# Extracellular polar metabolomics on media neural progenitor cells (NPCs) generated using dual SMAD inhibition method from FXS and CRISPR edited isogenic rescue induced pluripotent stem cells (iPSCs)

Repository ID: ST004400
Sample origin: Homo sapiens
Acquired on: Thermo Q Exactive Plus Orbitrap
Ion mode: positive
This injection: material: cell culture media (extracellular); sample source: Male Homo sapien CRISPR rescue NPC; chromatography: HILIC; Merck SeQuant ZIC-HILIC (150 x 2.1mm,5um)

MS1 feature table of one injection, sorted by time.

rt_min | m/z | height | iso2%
12.58 | 225.144 | 7.1e4 | -
12.58 | 225.052 | 5.4e4 | -
12.58 | 200.092 | 5.2e4 | -
12.58 | 202.155 | 5.1e4 | -
12.60 | 82.066 | 1.4e5 | -
12.60 | 137.107 | 6.8e4 | -
12.60 | 182.023 | 5.7e4 | -
12.60 | 459.302 | 5.2e4 | -
12.60 | 293.218 | 5.1e4 | -
12.62 | 250.051 | 3.5e5 | -
12.62 | 238.176 | 1.5e5 | -
12.62 | 130.092 | 8.4e4 | -
12.62 | 269.190 | 7.3e4 | -
12.62 | 385.028 | 6.9e4 | -
12.62 | 211.108 | 5.5e4 | -
12.62 | 148.060 | 5.1e4 | -
12.62 | 278.247 | 3.9e4 | -
12.65 | 363.046 | 2.1e5 | -
12.65 | 209.074 | 1.6e5 | -
12.65 | 129.055 | 7.3e4 | -
12.65 | 225.123 | 7.2e4 | -
12.65 | 228.119 | 5.7e4 | -
12.65 | 232.040 | 5.7e4 | -
12.65 | 147.168 | 5.7e4 | -
12.65 | 112.039 | 5.3e4 | -
12.65 | 101.060 | 4.3e4 | -
12.67 | 264.191 | 1.6e5 | -
12.67 | 239.160 | 6.3e4 | -
12.67 | 211.144 | 5.9e4 | -
12.67 | 268.089 | 5.2e4 | -
12.70 | 91.055 | 1.2e5 | -
12.70 | 87.044 | 4.3e4 | -
12.70 | 180.138 | 4.2e4 | -
12.72 | 105.106 | 8.4e4 | -
12.72 | 74.099 | 7.0e4 | -
12.72 | 181.031 | 6.2e4 | -
12.72 | 164.107 | 4.8e4 | -
12.72 | 155.982 | 3.9e4 | -
12.74 | 105.099 | 6.6e4 | -
12.77 | 126.103 | 3.4e5 | -
12.77 | 192.102 | 2.2e5 | -
12.77 | 237.163 | 5.7e4 | -
12.77 | 87.056 | 4.9e4 | -
12.79 | 105.099 | 8.0e4 | -
12.79 | 128.143 | 4.8e4 | -
12.79 | 123.051 | 4.4e4 | -
12.82 | 233.967 | 5.4e4 | -
12.82 | 122.096 | 4.0e4 | -
12.84 | 160.181 | 1.0e5 | -
12.84 | 91.054 | 9.4e4 | -
12.84 | 170.096 | 7.1e4 | -
12.84 | 375.937 | 5.8e4 | -
12.84 | 182.092 | 5.0e4 | -
12.84 | 163.075 | 4.4e4 | -
12.84 | 172.133 | 4.3e4 | -
12.86 | 175.107 | 2.5e5 | -
12.86 | 179.154 | 1.9e5 | -
12.86 | 164.118 | 7.4e4 | -
12.86 | 209.128 | 7.1e4 | -
12.86 | 210.112 | 6.1e4 | -
12.86 | 128.090 | 4.6e4 | -
12.89 | 146.165 | 4.6e5 | -
12.89 | 101.116 | 4.6e4 | -
12.91 | 180.044 | 6.0e4 | -
12.91 | 94.045 | 5.9e4 | -
12.91 | 152.082 | 4.9e4 | -
12.91 | 206.067 | 4.2e4 | -
12.94 | 292.197 | 2.0e5 | -
12.94 | 129.139 | 1.4e5 | -
12.94 | 213.074 | 8.0e4 | -
12.94 | 140.126 | 6.1e4 | -
12.94 | 103.087 | 4.8e4 | -
12.94 | 365.207 | 4.7e4 | -
12.94 | 97.040 | 4.6e4 | -
12.94 | 176.139 | 4.4e4 | -
12.96 | 126.103 | 2.7e5 | -
12.96 | 247.176 | 2.3e5 | -
12.96 | 237.081 | 1.3e5 | -
12.96 | 198.104 | 7.7e4 | -
12.96 | 121.076 | 7.5e4 | -
12.96 | 368.196 | 6.3e4 | -
12.96 | 96.064 | 6.0e4 | -
12.96 | 282.119 | 4.7e4 | -
12.96 | 128.107 | 3.8e4 | -
12.98 | 253.096 | 1.3e5 | -
12.98 | 159.096 | 1.1e5 | -
12.98 | 388.201 | 8.8e4 | -
12.98 | 313.075 | 7.4e4 | -
12.98 | 148.087 | 5.7e4 | -
12.98 | 112.039 | 5.0e4 | -
13.01 | 175.103 | 1.8e5 | -
13.01 | 175.136 | 1.5e5 | -
13.01 | 175.192 | 1.5e5 | -
13.01 | 175.100 | 1.2e5 | -
13.01 | 393.194 | 1.2e5 | -
13.01 | 235.098 | 6.7e4 | -
13.01 | 128.143 | 5.2e4 | -
13.03 | 229.166 | 3.0e5 | -
13.03 | 191.186 | 2.2e5 | -
13.03 | 254.092 | 2.2e5 | -
13.03 | 131.101 | 1.8e5 | -
13.03 | 118.134 | 1.1e5 | -
13.03 | 545.310 | 9.7e4 | -
13.03 | 180.074 | 4.9e4 | -
13.03 | 174.149 | 4.3e4 | -
13.03 | 117.139 | 4.3e4 | -
13.06 | 157.108 | 4.1e5 | -
13.06 | 371.199 | 2.6e5 | -
13.06 | 292.186 | 2.2e5 | -
13.06 | 179.090 | 1.8e5 | -
13.06 | 565.164 | 1.1e5 | -
13.06 | 409.159 | 8.4e4 | -
13.06 | 124.112 | 6.9e4 | -
13.06 | 178.134 | 6.0e4 | -
13.06 | 87.044 | 5.9e4 | -
13.06 | 523.342 | 5.6e4 | -
13.06 | 304.186 | 4.1e4 | -
13.08 | 393.181 | 1.3e5 | -
13.08 | 157.145 | 6.9e4 | -
13.08 | 147.068 | 5.3e4 | -
13.08 | 201.160 | 4.6e4 | -
13.10 | 219.082 | 2.8e5 | -
13.10 | 391.052 | 2.1e5 | -
13.10 | 175.195 | 1.1e5 | -
13.10 | 387.177 | 7.8e4 | -
13.10 | 142.050 | 6.9e4 | -
13.10 | 201.134 | 6.6e4 | -
13.10 | 569.136 | 5.1e4 | -
13.13 | 114.103 | 4.8e5 | -
13.13 | 509.022 | 8.7e4 | -
13.13 | 240.112 | 7.9e4 | -
13.13 | 116.082 | 6.4e4 | -
13.13 | 184.097 | 4.7e4 | -
13.13 | 192.138 | 4.4e4 | -
13.13 | 213.094 | 3.6e4 | -
13.15 | 154.109 | 2.0e5 | -
13.15 | 113.090 | 1.9e5 | -
13.15 | 237.163 | 5.4e4 | -
13.15 | 110.073 | 4.9e4 | -
13.15 | 153.113 | 4.5e4 | -
13.15 | 130.134 | 4.3e4 | -
13.15 | 147.085 | 4.1e4 | -
13.20 | 238.114 | 4.7e5 | -
13.20 | 175.094 | 1.7e5 | -
13.20 | 127.050 | 5.7e4 | -
13.20 | 215.157 | 4.9e4 | -
13.20 | 200.092 | 4.6e4 | -
13.22 | 140.070 | 1.0e5 | -
13.22 | 168.138 | 4.4e4 | -
13.22 | 178.035 | 4.1e4 | -
13.25 | 114.103 | 4.0e5 | -
13.25 | 131.129 | 3.7e5 | -
13.25 | 126.103 | 2.5e5 | -
13.25 | 150.077 | 1.6e5 | -
13.25 | 118.082 | 8.6e4 | -
13.25 | 105.106 | 6.2e4 | -
13.25 | 97.040 | 6.0e4 | -
13.25 | 145.108 | 4.9e4 | -
13.25 | 180.138 | 3.8e4 | -
13.27 | 239.149 | 1.1e5 | -
13.27 | 165.113 | 6.7e4 | -
13.27 | 179.118 | 5.2e4 | -
13.27 | 266.207 | 3.9e4 | -
13.30 | 174.160 | 1.0e5 | -
13.30 | 128.107 | 5.3e4 | -
13.30 | 130.123 | 4.8e4 | -
13.32 | 293.934 | 5.0e4 | -
13.32 | 383.217 | 3.9e4 | -
13.32 | 279.101 | 3.4e4 | -
13.34 | 206.140 | 6.5e4 | -
13.34 | 97.029 | 4.4e4 | -
13.34 | 208.133 | 4.2e4 | -
13.34 | 96.958 | 4.0e4 | -
13.34 | 206.066 | 3.9e4 | -
13.34 | 172.112 | 3.8e4 | -
13.37 | 239.160 | 5.4e4 | -
13.37 | 117.139 | 4.5e4 | -
13.37 | 133.079 | 4.2e4 | -
13.39 | 116.118 | 4.6e4 | -
13.42 | 128.082 | 7.7e4 | -
13.42 | 178.086 | 5.1e4 | -
13.42 | 253.147 | 3.9e4 | -
13.42 | 282.119 | 3.6e4 | -
13.49 | 215.157 | 4.2e4 | -
13.49 | 122.097 | 3.8e4 | -
13.51 | 94.045 | 5.9e4 | -
13.51 | 145.019 | 4.3e4 | -
13.51 | 255.155 | 4.1e4 | -
13.51 | 170.117 | 4.0e4 | -
13.51 | 81.070 | 3.9e4 | -
13.51 | 172.169 | 3.8e4 | -
13.51 | 324.216 | 3.6e4 | -
13.51 | 155.990 | 3.5e4 | -
13.54 | 278.995 | 6.2e4 | -
13.54 | 194.093 | 5.4e4 | -
13.54 | 158.117 | 4.6e4 | -
13.54 | 192.138 | 4.4e4 | -
13.56 | 126.103 | 2.5e5 | -
13.56 | 105.099 | 7.2e4 | -
13.56 | 248.113 | 5.3e4 | -
